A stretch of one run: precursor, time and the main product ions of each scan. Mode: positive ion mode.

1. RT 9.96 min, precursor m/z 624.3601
<peaks>
624.3608  100
622.3442  30
622.4142  4
244.1157  4
360.1729  4
621.4194  4
300.2871  3
504.2626  3
273.2142  3
246.1297  3
622.4991  3
518.2860  3
173.1354  3
378.1792  3
231.1205  2
311.3106  2
621.6151  2
227.1484  2
396.3435  2
185.1327  2
604.3276  2
605.4622  2
379.1977  2
622.0344  2
245.1034  2
270.1222  2
310.3097  2
467.3705  2
601.2308  2
359.0225  2
520.3257  2
622.0667  2
592.2926  2
593.3002  2
179.0894  2
508.2923  2
</peaks>

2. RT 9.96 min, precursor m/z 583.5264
<peaks>
411.3576  100
581.3848  33
412.3619  29
581.5174  25
397.3367  20
279.1932  19
230.1107  18
379.3519  18
553.5020  18
398.3466  18
285.2202  17
459.2288  16
413.3663  16
310.3110  16
261.1858  15
547.4573  15
342.1334  15
167.9951  15
280.2633  15
457.1662  15
275.1829  14
297.2977  14
294.1863  14
547.4031  14
251.1772  13
508.4467  13
580.5822  13
203.1784  13
550.3937  13
275.2307  13
303.3073  12
398.3799  12
254.2464  12
548.4654  12
303.2749  12
313.2281  12
</peaks>

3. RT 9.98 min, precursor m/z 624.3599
<peaks>
624.3593  100
622.3449  34
622.0293  8
592.2960  5
308.2907  5
233.2253  4
393.2321  3
231.1165  3
278.2058  3
275.2147  2
282.3059  2
313.2702  2
513.2817  2
254.2453  2
310.3102  2
246.1334  2
244.1163  2
250.2706  2
621.4271  2
260.1725  2
288.2549  2
284.1851  2
590.3065  2
242.1253  2
392.1925  2
207.1161  2
225.1471  2
229.1396  2
223.1436  2
576.4569  2
265.1432  2
437.3740  2
575.4743  2
311.1186  2
510.2966  2
621.5111  2
</peaks>

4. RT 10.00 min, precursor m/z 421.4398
<peaks>
365.3186  100
383.3330  60
353.3278  55
366.3220  48
384.3374  46
219.2177  45
245.2238  42
211.1492  40
283.2566  35
197.1309  32
255.2115  30
272.2491  27
201.1669  26
175.1119  25
225.1634  22
253.1981  22
213.1597  22
185.1361  20
355.3475  20
173.1348  19
203.1455  19
215.1792  19
281.2203  19
169.0968  19
211.1767  19
327.2637  19
197.1797  18
252.1896  18
300.2787  18
187.1459  18
271.2407  17
201.1359  17
179.1736  17
237.1674  17
297.2532  16
191.1831  15
</peaks>

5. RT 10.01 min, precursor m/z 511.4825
<peaks>
415.4248  100
416.4377  89
433.4449  59
432.4577  50
443.3421  37
458.4379  34
333.3475  27
289.2268  22
185.1270  20
314.2959  20
247.1962  19
206.1573  19
193.0878  19
207.1036  19
434.4516  18
368.3322  18
346.2280  18
508.2645  16
347.3715  16
371.3317  16
220.1690  16
432.3415  16
477.4375  16
417.4328  15
189.1657  15
303.1858  15
365.3172  14
262.1570  14
270.1080  14
238.1609  13
292.3065  13
334.3626  13
397.2331  13
197.1180  13
183.1156  13
431.4514  13
</peaks>

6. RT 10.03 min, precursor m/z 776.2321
<peaks>
355.0700  100
359.0283  42
299.0618  39
356.0695  31
429.0882  21
223.0646  19
371.1021  18
341.0177  17
285.0067  16
360.0285  15
357.0682  14
281.0483  14
300.0631  13
361.0265  11
373.0830  11
225.0432  10
297.0850  8
184.0727  6
430.0872  6
301.0723  6
415.0366  6
416.0374  5
342.0190  5
431.0839  5
303.0175  4
282.0529  3
374.0838  3
445.1152  3
</peaks>

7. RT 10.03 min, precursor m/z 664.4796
<peaks>
664.4788  100
552.3551  73
351.2982  34
553.3608  33
440.2285  27
380.2065  25
333.2798  24
370.3151  22
396.2366  22
369.3174  21
351.1237  15
661.4882  15
177.0568  14
510.3513  14
563.4946  14
491.3830  13
508.3633  13
492.3290  12
411.3632  11
481.3104  11
441.2225  11
662.5058  10
398.2189  9
352.2864  9
305.2966  9
267.1200  9
307.1345  9
278.1392  9
493.3743  8
649.2944  8
382.2913  8
633.5155  8
327.2458  8
231.2015  8
263.1569  8
334.1973  8
</peaks>

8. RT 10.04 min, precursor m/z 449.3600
<peaks>
449.3636  100
182.1010  19
225.0946  19
447.3591  19
281.2219  14
248.1196  13
376.2776  13
192.1024  13
167.9871  12
217.1884  12
241.1586  12
217.0488  12
282.1255  11
171.1107  10
216.1698  10
266.2697  10
228.0431  10
447.2811  10
260.2383  10
201.1247  9
243.1682  9
279.2017  9
283.2280  9
261.2572  8
397.4013  8
244.2117  8
294.3354  7
416.2229  7
247.2046  7
224.0870  7
257.1955  6
387.3252  5
</peaks>

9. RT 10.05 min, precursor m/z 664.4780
<peaks>
664.4769  100
552.3554  56
351.3045  25
387.3215  24
369.3096  24
380.2060  21
440.2325  20
553.3574  19
661.4551  19
661.4791  17
662.4799  17
381.2105  12
333.2886  10
237.2235  10
551.3194  10
221.9824  9
549.4822  9
533.3474  8
271.2256  8
563.5001  8
234.1490  8
316.1986  8
411.3506  8
236.1651  8
306.1453  8
604.4653  8
418.2411  8
661.6366  8
370.3173  8
597.5488  7
214.1183  7
427.3497  7
327.2253  7
279.1292  7
262.1499  7
662.5515  7
</peaks>

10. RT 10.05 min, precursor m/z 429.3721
<peaks>
219.1383  100
205.1201  96
191.1061  67
429.3758  56
177.0966  47
401.3435  46
309.2782  44
215.1433  38
179.1047  31
165.0917  29
247.1736  28
245.1936  27
303.2327  27
190.1317  27
289.2163  27
415.3518  25
189.0913  25
216.1446  23
203.1482  22
185.1354  21
233.1431  21
178.1719  20
263.1717  20
261.1989  19
177.1268  19
192.1101  19
175.1144  18
261.1643  18
206.1291  16
208.1759  16
187.1063  16
191.1449  15
204.1188  15
163.1655  14
188.0803  14
285.2177  14
</peaks>

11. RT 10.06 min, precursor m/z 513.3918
<peaks>
513.3929  100
481.3664  96
482.3737  22
483.3674  14
480.4248  7
235.0970  7
237.1516  7
469.3821  6
356.3452  6
261.2565  5
393.3617  5
511.2562  5
237.2263  5
252.1517  5
381.3412  4
193.1270  4
214.1561  4
348.2449  4
496.4825  4
410.3780  4
435.3296  4
219.2140  4
392.4321  4
210.1092  4
453.3284  4
305.2838  3
343.2083  3
432.1199  3
499.3722  3
428.4039  3
502.7523  3
269.2268  3
291.1786  3
345.2469  3
181.1583  3
285.2775  3
</peaks>

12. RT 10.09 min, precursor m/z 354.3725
<peaks>
354.3766  100
270.2746  10
298.3122  9
352.3216  8
308.1856  7
247.1737  7
336.1871  6
322.2487  6
218.1071  5
270.1821  5
</peaks>

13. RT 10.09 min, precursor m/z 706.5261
<peaks>
706.5247  100
594.3995  51
595.4006  22
482.2716  18
352.1494  11
703.5107  11
591.5345  8
605.4201  8
596.4050  8
184.0759  7
438.2847  7
436.2662  7
316.1235  7
548.4072  6
483.2781  6
590.5074  6
378.3122  6
326.1607  6
563.4987  6
464.2594  5
288.1213  5
306.1531  5
420.2721  5
360.1739  5
327.1620  4
279.2708  4
267.1810  4
453.3541  4
704.5607  4
576.3906  4
301.0533  4
380.3006  4
231.1152  4
704.6954  4
249.1677  4
595.4539  4
</peaks>

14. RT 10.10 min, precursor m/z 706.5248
<peaks>
706.5252  100
594.4002  76
595.4021  19
482.2713  16
306.1385  13
438.2856  12
589.5155  10
548.3979  10
591.5375  10
483.2734  9
324.1421  8
563.5085  7
372.2528  7
436.2646  7
592.5413  7
437.2799  6
418.2589  6
564.5115  6
703.4953  6
704.4594  6
353.1487  5
449.2763  5
352.1393  5
565.5053  5
309.1450  4
576.4395  4
550.4016  4
593.5372  4
377.3182  4
519.3637  4
313.2741  4
704.2752  4
307.1367  4
464.2752  4
244.1149  4
216.1271  3
</peaks>

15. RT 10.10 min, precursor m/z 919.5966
<peaks>
919.5917  100
887.5646  19
888.5797  13
373.2045  5
827.5532  4
916.6282  4
789.9894  4
645.2395  4
890.5958  4
915.6153  4
640.2570  3
326.2132  3
593.2652  3
889.5810  3
549.4802  3
486.3519  3
639.2455  3
917.5633  3
917.6313  3
705.5662  3
417.2187  3
855.6021  3
174.1419  3
266.1440  3
255.1834  3
533.2531  2
834.0023  2
245.1335  2
425.3010  2
588.4155  2
387.3334  2
550.5060  2
825.5964  2
435.2944  2
631.6226  2
408.1975  2
</peaks>

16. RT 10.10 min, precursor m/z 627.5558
<peaks>
625.3716  100
624.3628  81
239.0572  31
285.0160  17
182.1591  17
379.3112  16
369.2268  15
181.1562  14
199.1735  14
193.1279  13
310.2990  13
265.1917  12
295.1218  12
361.3087  12
189.1258  12
245.1131  11
351.2399  11
241.1848  10
228.1308  10
558.4908  10
263.1029  10
417.3266  10
314.2751  10
368.4046  10
501.2906  10
195.1106  10
252.1295  10
498.3102  10
285.2149  9
515.4302  9
268.9758  9
313.1425  9
496.3256  9
468.4410  9
485.3706  9
221.0410  9
</peaks>

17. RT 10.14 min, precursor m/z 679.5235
<peaks>
391.2595  100
335.1959  63
465.3321  57
279.1326  38
353.2057  27
679.5241  26
596.4753  23
563.5089  20
595.4738  19
466.3347  19
483.3385  18
677.4872  14
521.3948  12
522.3902  11
255.2103  11
392.2607  10
491.3656  10
521.4230  9
354.2173  9
567.3941  9
397.3404  9
363.2604  8
410.2709  8
279.2073  8
676.4921  8
437.3416  7
193.1280  7
662.5959  7
205.1340  7
239.2372  7
336.2037  7
211.1574  7
362.3371  6
313.1774  6
335.2699  6
395.3299  6
</peaks>

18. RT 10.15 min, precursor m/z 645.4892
<peaks>
337.2340  100
193.1213  87
177.0893  81
265.1792  46
378.2250  40
309.2055  27
304.1607  19
406.2237  18
178.0960  15
643.4931  13
286.1420  13
379.2419  12
490.3526  12
469.3571  10
335.2620  10
332.2272  9
397.2993  9
360.2173  9
425.3264  9
310.2039  9
277.1822  8
377.3128  8
463.3126  8
355.2406  8
209.1474  7
643.4305  7
190.1241  7
245.1117  7
313.2709  7
412.3838  7
322.1712  6
559.3893  6
194.1272  6
364.3582  6
338.2240  6
407.2708  6
</peaks>

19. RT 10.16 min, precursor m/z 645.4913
<peaks>
177.0885  100
286.1440  75
378.2248  59
337.2360  58
265.1756  41
469.3463  37
434.2869  26
322.1644  25
193.1206  23
379.2279  23
190.1251  22
406.2305  22
490.3604  21
360.2126  20
308.2940  19
462.2831  18
304.1498  16
309.2067  16
338.2337  14
470.3501  14
226.1214  14
643.4479  12
266.1754  12
194.1238  12
235.1344  11
332.2240  11
313.2751  10
277.1834  10
417.2937  9
477.3638  9
203.1040  9
245.1162  9
627.4290  9
642.3811  9
317.1120  8
407.2796  8
</peaks>

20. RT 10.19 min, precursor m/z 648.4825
<peaks>
286.1427  100
378.2264  89
304.1539  65
322.1647  54
406.2207  45
287.1450  31
245.1162  31
434.2885  23
379.2311  20
305.1576  19
191.1241  19
350.1578  18
190.1231  18
177.0894  17
519.3619  15
462.2875  14
226.1207  12
463.2804  12
240.1410  12
227.1060  12
491.3604  12
388.2842  12
536.3615  12
276.1603  11
435.3024  10
490.3396  10
258.1541  9
332.2216  9
416.2790  9
263.1270  9
217.1253  8
309.2074  8
646.4583  8
645.4338  8
518.3527  7
323.1686  7
</peaks>

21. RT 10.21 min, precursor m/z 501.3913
<peaks>
501.3910  100
469.3656  89
470.3680  29
471.3698  4
</peaks>

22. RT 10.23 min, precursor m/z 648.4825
<peaks>
286.1444  100
304.1557  62
378.2267  53
322.1620  41
190.1232  38
245.1180  32
350.1557  32
490.3555  23
416.2787  23
379.2315  21
462.2838  18
287.1443  16
305.1519  14
434.2852  14
407.2186  14
491.3423  13
323.1665  13
536.3582  12
188.1092  10
535.3207  10
435.2915  10
360.2119  10
258.1498  9
388.2866  9
246.1237  9
463.2843  8
217.1255  8
276.1556  8
191.1217  7
533.4587  7
240.1383  7
332.1524  7
519.3493  7
229.1198  7
177.1675  6
185.0999  6
</peaks>

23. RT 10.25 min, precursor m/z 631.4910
<peaks>
631.4951  100
521.3145  46
239.0552  43
221.0434  32
628.3952  20
241.0741  17
265.1888  16
629.3976  14
629.4473  13
319.2328  11
375.2493  11
507.4170  9
411.3528  9
295.1205  8
465.2601  8
523.3104  7
355.0575  7
510.2156  7
298.1302  7
379.3268  7
190.1279  6
276.1969  6
315.2933  6
483.4101  6
628.4431  6
293.0891  6
197.0760  6
629.5419  6
221.1465  6
390.1465  5
519.4186  5
628.4786  5
216.9977  5
257.1830  5
335.1049  5
325.1780  5
</peaks>

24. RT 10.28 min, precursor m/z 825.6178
<peaks>
334.1655  100
352.1768  25
335.1665  17
332.1491  13
350.1605  11
306.1721  11
316.1516  9
288.1635  8
353.1825  7
314.1482  7
481.3283  6
480.3353  6
283.1121  6
336.1848  6
304.1535  6
498.3394  6
768.5468  6
823.5715  5
477.3913  5
823.5327  5
265.1046  5
577.5201  5
260.1668  5
464.2980  5
822.5255  4
290.1778  4
305.1613  4
770.5673  3
611.4598  3
279.0310  3
233.0644  3
394.1803  3
823.6721  3
364.1298  3
546.3902  3
697.4759  3
</peaks>

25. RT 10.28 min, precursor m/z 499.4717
<peaks>
413.4113  100
469.3643  81
431.4229  38
414.4181  31
470.3666  18
175.1506  14
331.3335  10
432.4274  9
371.3635  9
389.4121  9
191.1788  9
349.3497  8
217.1938  8
415.4187  8
203.1786  7
189.1700  7
363.3590  7
388.4069  6
259.2388  6
390.4206  6
318.3340  6
347.3329  5
192.1828  5
387.3991  4
302.2859  4
332.2527  4
231.2088  4
345.3445  4
385.3844  4
193.1598  4
357.3552  4
177.1624  4
277.2567  3
289.2924  3
348.3743  3
</peaks>

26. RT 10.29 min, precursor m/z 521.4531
<peaks>
521.4557  100
409.3438  10
519.4114  10
355.2426  10
339.3039  9
344.9798  8
307.2454  8
519.4534  8
381.3461  8
413.3432  7
423.3790  7
240.0819  7
185.1251  7
226.1338  7
518.4435  6
235.2334  6
215.1417  6
220.1386  6
518.5168  6
193.1184  6
198.1230  6
441.3880  6
352.2724  6
352.3190  6
425.3813  5
266.9944  5
278.1356  5
385.2676  5
254.0770  5
484.4143  5
393.3567  5
222.0755  4
355.3272  4
447.4579  4
447.3994  4
226.1837  3
</peaks>

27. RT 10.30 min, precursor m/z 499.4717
<peaks>
413.4145  100
469.3640  51
414.4173  40
431.4214  31
331.3332  14
189.1653  11
432.4278  11
317.3209  10
335.3327  10
217.1973  10
175.1517  8
259.2384  7
387.3949  7
470.3615  7
349.3439  6
263.2401  6
221.1931  5
303.3064  5
318.3213  5
245.1616  5
347.3606  5
249.2212  5
345.3578  5
371.3706  5
247.2358  5
357.3517  4
245.2229  4
390.4160  4
275.2764  4
221.2279  4
433.4371  4
213.1895  4
312.3285  4
221.2404  4
204.1887  4
233.2220  4
</peaks>

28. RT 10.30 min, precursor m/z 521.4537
<peaks>
521.4537  100
441.3745  15
436.2903  14
442.3706  13
381.3538  11
181.1170  10
238.1514  10
172.1148  10
319.2394  9
273.2121  9
211.1459  8
383.1764  8
268.1816  8
177.1676  8
455.3889  8
353.3139  7
462.4142  7
519.3257  7
315.1738  7
242.0604  7
501.3150  7
518.3378  7
518.4709  7
256.0877  6
306.2894  6
456.3998  6
382.3542  6
302.2958  6
182.9409  6
294.0326  6
363.0084  6
267.1656  6
362.2184  6
519.3890  5
424.3728  5
503.3198  5
</peaks>

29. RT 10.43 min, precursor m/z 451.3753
<peaks>
451.3799  100
226.0428  16
323.2227  13
213.1039  13
449.3092  13
301.2852  11
394.2688  11
312.3040  10
364.1863  10
171.1136  9
228.9992  9
313.2958  9
394.3968  9
395.0631  9
422.3928  7
237.1416  7
449.3812  7
215.1782  7
365.2539  7
418.3712  6
448.9205  6
247.2402  5
</peaks>

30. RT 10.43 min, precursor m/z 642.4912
<peaks>
211.0609  100
213.0752  55
193.0491  25
308.2894  13
212.0610  10
640.4333  10
640.4020  9
325.2007  9
214.0822  9
640.3642  7
377.3196  7
195.0649  7
184.0725  7
337.2758  6
289.1717  6
639.4274  5
247.1658  5
213.1727  5
189.0872  5
194.0566  5
381.3533  5
347.3255  5
575.5035  4
225.0738  4
627.4617  4
183.0664  4
225.1409  4
453.3734  4
240.2405  4
251.1764  4
232.0907  4
639.6362  4
513.3064  4
291.2363  4
355.0666  3
411.3553  3
</peaks>

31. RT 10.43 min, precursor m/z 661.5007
<peaks>
661.5002  100
659.4681  24
507.3658  18
658.4999  16
349.2314  15
405.2598  14
279.1920  14
549.4902  12
350.2369  11
477.3228  10
534.3948  8
601.4432  7
253.1935  7
391.2575  7
265.1308  7
407.2708  7
313.2933  6
632.5034  6
220.2086  6
297.2154  6
309.2391  6
207.0706  6
628.4501  6
532.3838  6
184.1969  6
563.5031  6
333.2397  5
227.2032  5
552.3368  5
236.2328  5
364.3549  5
489.3009  5
551.3459  5
319.2244  5
512.3353  5
201.1662  5
</peaks>

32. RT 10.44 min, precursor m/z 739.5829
<peaks>
737.4750  100
308.1496  90
251.0913  22
309.1527  21
290.1394  14
262.1447  13
326.1602  9
306.1346  9
280.1556  9
244.1345  8
288.1281  7
234.1491  5
216.1389  5
575.4270  4
291.1429  4
272.1269  4
</peaks>

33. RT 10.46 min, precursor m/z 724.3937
<peaks>
724.3934  100
308.1462  11
309.1546  8
452.3348  5
603.5338  4
244.1322  4
312.1413  4
625.5185  3
494.2418  3
563.5177  3
280.1527  3
626.5236  3
290.1401  3
354.2221  3
604.5339  3
722.5472  2
251.0902  2
231.1180  2
707.6367  2
250.1411  2
722.3984  2
407.3228  2
624.5030  2
611.3184  2
201.1276  2
188.1479  2
406.2574  2
512.3685  2
364.1671  2
262.2650  2
329.2398  2
378.3157  2
273.1963  2
471.3557  2
551.4901  2
247.1225  2
</peaks>

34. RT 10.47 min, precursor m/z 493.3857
<peaks>
381.2622  100
493.3835  67
382.2657  23
269.1369  18
270.1407  3
</peaks>

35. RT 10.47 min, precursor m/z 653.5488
<peaks>
264.1235  100
262.1061  65
220.1002  24
192.1362  23
544.3604  20
280.1187  17
265.1273  13
282.1353  13
351.2983  12
432.2325  12
225.0811  10
236.1279  8
218.1192  8
190.1222  7
281.1179  7
221.1012  6
387.3193  6
191.1277  6
369.3217  6
650.4613  5
520.3622  5
234.1129  5
238.1419  4
399.3476  4
237.2246  4
269.2238  4
193.1400  4
265.2553  4
651.4465  4
216.1017  4
546.3856  4
397.3422  4
237.1144  4
252.1224  3
468.3779  3
437.3863  3
</peaks>

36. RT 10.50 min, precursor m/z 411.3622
<peaks>
393.3547  100
411.3661  57
185.1315  46
225.1638  44
253.1946  31
201.1691  29
197.1341  26
241.1945  25
226.1703  24
175.1119  22
239.1792  22
327.3468  19
189.1651  19
212.1527  19
211.1485  18
295.2435  18
337.2856  18
213.1656  17
259.2425  17
287.2696  17
394.3569  16
311.2776  16
383.3836  16
229.1606  16
171.1165  16
252.1900  15
189.1272  15
175.1527  15
255.2125  15
199.1455  15
281.2281  15
198.1403  14
285.2998  13
326.3466  13
302.2930  12
227.1749  12
</peaks>

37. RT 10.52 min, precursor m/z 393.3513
<peaks>
393.3537  100
185.1354  47
253.1968  42
225.1638  40
299.2663  33
239.1723  27
267.2085  24
187.1493  23
263.2385  19
245.0224  18
199.1536  16
240.1790  16
159.1156  15
337.2885  13
312.3462  12
379.3281  12
289.1418  12
314.2994  12
252.1878  11
283.2325  10
310.3123  10
251.1808  8
212.1451  8
348.1557  7
</peaks>

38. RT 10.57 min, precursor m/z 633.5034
<peaks>
633.5025  100
631.4847  46
262.1091  16
173.1311  14
255.2066  13
630.5878  10
191.0451  9
187.1552  8
192.1351  8
287.2363  8
378.2702  8
498.2462  7
273.2242  7
360.0211  7
442.2812  7
217.1986  7
631.4209  7
630.4518  7
322.2046  7
479.0363  6
355.3268  6
575.4069  6
173.1551  6
234.1111  6
184.0777  6
244.1128  6
631.6201  6
265.2443  6
300.2419  6
523.4884  6
332.2872  6
445.3131  5
318.2877  5
319.2374  5
559.5331  5
236.1263  5
</peaks>

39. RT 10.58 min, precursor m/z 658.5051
<peaks>
658.5007  100
656.4852  67
544.3668  13
546.3857  11
313.2707  10
195.0673  9
434.2567  9
547.3820  7
602.5244  7
265.1251  7
266.1310  6
269.1031  6
264.1172  6
563.5104  5
432.2383  5
193.1089  4
417.2987  4
237.1717  4
415.2182  4
221.0447  4
209.0864  4
225.1150  4
545.3576  4
601.4422  4
241.0720  4
433.2365  3
655.4681  3
301.2602  3
195.0994  3
185.1341  3
307.3079  3
227.0921  3
304.1073  3
321.2365  3
656.6049  3
224.0616  3
</peaks>

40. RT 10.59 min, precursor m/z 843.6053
<peaks>
843.6025  100
783.5931  28
761.6102  19
339.1034  18
784.5833  12
841.5494  12
841.6024  11
279.1586  8
825.4293  7
762.5931  7
841.4260  7
783.5449  6
577.5380  6
682.6094  6
371.1887  6
343.2657  6
662.5874  6
728.3575  6
730.4639  6
731.4825  6
575.4980  5
587.4643  5
533.3194  5
761.5667  5
393.1642  5
822.6767  5
239.1329  5
255.1070  5
247.1085  5
203.0667  5
321.1037  5
826.3661  5
319.2174  5
306.1495  5
408.1909  5
563.5084  5
</peaks>

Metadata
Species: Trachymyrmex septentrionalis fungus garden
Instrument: maXis
Run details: material: fungus garden; method: C18 reversed phase, ESI, maXis Q-TOF; extract: dichloromethane/methanol
Dataset: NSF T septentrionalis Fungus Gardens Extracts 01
